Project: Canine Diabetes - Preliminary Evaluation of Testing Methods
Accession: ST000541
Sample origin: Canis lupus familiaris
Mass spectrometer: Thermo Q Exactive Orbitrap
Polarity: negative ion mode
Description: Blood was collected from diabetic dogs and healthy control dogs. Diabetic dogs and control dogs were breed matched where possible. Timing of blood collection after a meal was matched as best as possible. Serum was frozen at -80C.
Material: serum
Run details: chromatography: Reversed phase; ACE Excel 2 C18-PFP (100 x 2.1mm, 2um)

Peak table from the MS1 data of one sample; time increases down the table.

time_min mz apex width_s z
0.87 112.0040 5.4e4 20 -
0.87 242.9437 5.3e4 3 -
0.87 320.9143 4.7e4 5 -
0.87 210.9140 3.6e4 5 -
0.88 431.1041 4.5e5 4 1
0.88 387.1144 4.3e5 3 1
0.88 208.9373 4.0e5 7 -
0.88 377.0855 4.0e5 4 -
0.88 159.0774 1.7e5 4 -
0.88 130.0147 1.4e5 13 -
0.88 287.0519 1.4e5 3 -
0.88 115.0149 1.3e5 4 -
0.88 379.0830 1.3e5 4 -
0.88 148.9547 1.2e5 5 -
0.88 197.8080 1.2e5 3 -
0.88 232.9745 1.0e5 5 -
0.88 341.1083 9.8e4 4 -
0.88 111.0199 7.1e4 6 -
0.88 439.0772 6.6e4 3 -
0.88 347.0743 6.5e4 6 -
0.88 280.9972 6.1e4 3 -
0.88 374.0952 3.8e4 4 -
0.88 340.9379 3.8e4 5 -
0.88 357.1044 3.6e4 5 -
0.89 276.0659 4.0e5 3 1
0.89 134.0282 3.2e5 3 -
0.89 216.9923 2.4e5 4 -
0.89 173.0024 2.0e5 3 -
0.89 262.1042 1.2e5 3 -
0.89 133.9915 9.9e4 4 -
0.89 247.0263 9.0e4 3 -
0.89 177.0041 7.3e4 4 -
0.89 146.0096 7.1e4 6 -
0.89 267.0720 6.3e4 5 -
0.89 284.1001 4.1e4 3 -
0.89 343.9947 4.0e4 3 -
0.91 160.0615 4.6e5 3 -
0.91 168.0359 3.0e5 3 -
0.91 242.0395 2.6e5 3 -
0.91 150.0230 2.3e5 3 -
0.91 220.0573 2.2e5 3 -
0.91 133.0810 2.0e5 3 -
0.91 190.0178 2.0e5 3 -
0.91 112.9990 1.9e5 21 -
0.91 310.0527 1.7e5 3 -
0.91 186.9554 1.6e5 3 -
0.91 260.0199 1.4e5 3 1
0.91 181.0617 1.3e5 3 -
0.91 364.0995 1.3e5 3 -
0.91 132.9951 8.3e4 5 -
0.91 194.9274 8.2e4 7 -
0.91 131.0593 7.6e4 3 -
0.91 203.1039 7.1e4 3 -
0.91 174.0519 6.3e4 3 -
0.91 117.0304 6.0e4 3 -
0.91 266.0370 4.3e4 3 -
0.91 193.0715 4.0e4 3 -
0.91 154.0623 3.9e4 5 -
0.91 202.0157 3.7e4 3 -
0.92 224.0806 2.1e5 3 -
0.92 225.0214 1.9e5 4 -
0.92 246.0627 1.6e5 3 -
0.92 300.0813 1.1e5 3 -
0.92 290.0877 1.1e5 4 -
0.92 130.9986 8.6e4 4 -
0.92 380.0834 8.0e4 4 -
0.92 160.9623 6.5e4 2 -
0.92 220.0824 5.3e4 3 -
0.92 214.9809 4.9e4 4 -
0.92 243.0284 4.8e4 7 -
0.92 264.9658 4.0e4 3 -
0.93 145.0982 2.6e5 4 -
0.93 278.0994 2.2e5 3 -
0.93 112.0516 2.1e5 4 -
0.93 203.0673 1.7e5 4 -
0.93 256.0918 1.5e5 3 -
0.93 370.1003 9.8e4 2 -
0.93 244.0461 9.6e4 3 -
0.93 294.0233 8.7e4 3 -
0.93 185.0568 8.7e4 4 -
0.93 285.0143 6.1e4 6 -
0.93 170.9912 5.6e4 5 -
0.93 162.0408 5.4e4 5 -
0.93 286.0699 4.5e4 5 -
0.93 308.0528 4.3e4 5 -
0.93 181.0177 3.5e4 5 -
0.94 264.1086 3.5e5 3 -
0.94 343.1508 2.2e5 2 -
0.94 126.0310 1.1e5 5 -
0.94 226.0713 8.7e4 4 -
0.94 452.0659 6.7e4 4 -
0.94 287.0017 5.9e4 3 -
0.94 92.9744 4.6e4 22 -
0.94 184.0614 4.5e4 4 -
0.94 122.0247 3.8e4 7 -
0.96 293.0512 3.8e5 3 -
0.96 280.1400 3.8e5 3 -
0.96 142.9986 3.6e5 3 -
0.96 99.0086 2.9e5 5 -
0.96 311.0620 2.7e5 3 -
